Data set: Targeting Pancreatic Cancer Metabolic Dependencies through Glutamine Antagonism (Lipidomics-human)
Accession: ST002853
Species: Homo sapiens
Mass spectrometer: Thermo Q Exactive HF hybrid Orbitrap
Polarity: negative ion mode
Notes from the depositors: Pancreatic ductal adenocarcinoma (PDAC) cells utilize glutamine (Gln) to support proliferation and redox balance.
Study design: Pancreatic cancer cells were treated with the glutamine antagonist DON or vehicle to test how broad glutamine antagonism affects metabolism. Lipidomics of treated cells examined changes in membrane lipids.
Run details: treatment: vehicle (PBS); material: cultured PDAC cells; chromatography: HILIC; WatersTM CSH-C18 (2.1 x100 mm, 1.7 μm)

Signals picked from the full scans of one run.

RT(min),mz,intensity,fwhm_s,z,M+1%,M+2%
11.88,119.0289,1.9e4,10,-,-,-
11.90,136.0360,5.9e4,13,-,-,-
11.90,119.0158,3.6e4,10,-,-,-
11.90,122.9841,2.4e4,15,-,-,-
11.92,159.0219,3.2e4,12,-,-,-
11.94,132.0022,9.0e4,9,-,-,-
11.94,132.0570,8.4e4,6,-,-,-
11.94,159.0213,4.2e4,13,-,-,-
11.94,100.9840,4.2e4,13,-,-,-
11.94,214.1057,3.5e4,13,-,-,-
11.94,162.0695,2.5e4,18,-,-,-
11.94,163.1108,2.3e4,15,-,-,-
11.96,137.0689,9.3e4,10,-,-,-
11.96,94.9963,9.2e4,9,-,-,-
11.96,214.1037,4.8e4,11,-,-,-
11.96,198.9534,2.9e4,12,-,-,-
11.96,162.0685,2.8e4,19,-,-,-
11.96,308.0979,2.1e4,20,-,-,-
11.96,93.0444,2.1e4,23,-,-,-
11.96,91.0367,2.0e4,25,-,-,-
11.96,258.9201,1.9e4,83,-,-,-
11.99,77.0273,5.9e4,14,-,-,-
11.99,107.9331,3.6e4,13,-,-,-
11.99,157.1228,2.4e4,47,-,-,-
11.99,170.9957,2.3e4,14,-,-,-
11.99,270.0051,2.0e4,14,-,-,-
11.99,388.0121,1.8e4,11,-,-,-
12.01,116.0705,4.2e4,9,-,-,-
12.01,308.0820,3.8e4,24,-,-,-
12.01,126.9036,3.4e4,11,-,-,-
12.01,236.0296,3.4e4,12,-,-,-
12.01,121.5523,2.6e4,30,-,-,-
12.01,96.9590,2.0e4,11,-,-,-
12.03,78.9657,3.2e4,75,-,-,-
12.03,247.0926,2.7e4,17,-,-,-
12.03,185.0550,2.0e4,7,-,-,-
12.05,175.0434,6.8e4,7,-,-,-
12.05,116.9333,4.2e4,35,-,-,-
12.05,155.0649,2.8e4,25,-,-,-
12.05,76.9812,2.6e4,22,-,-,-
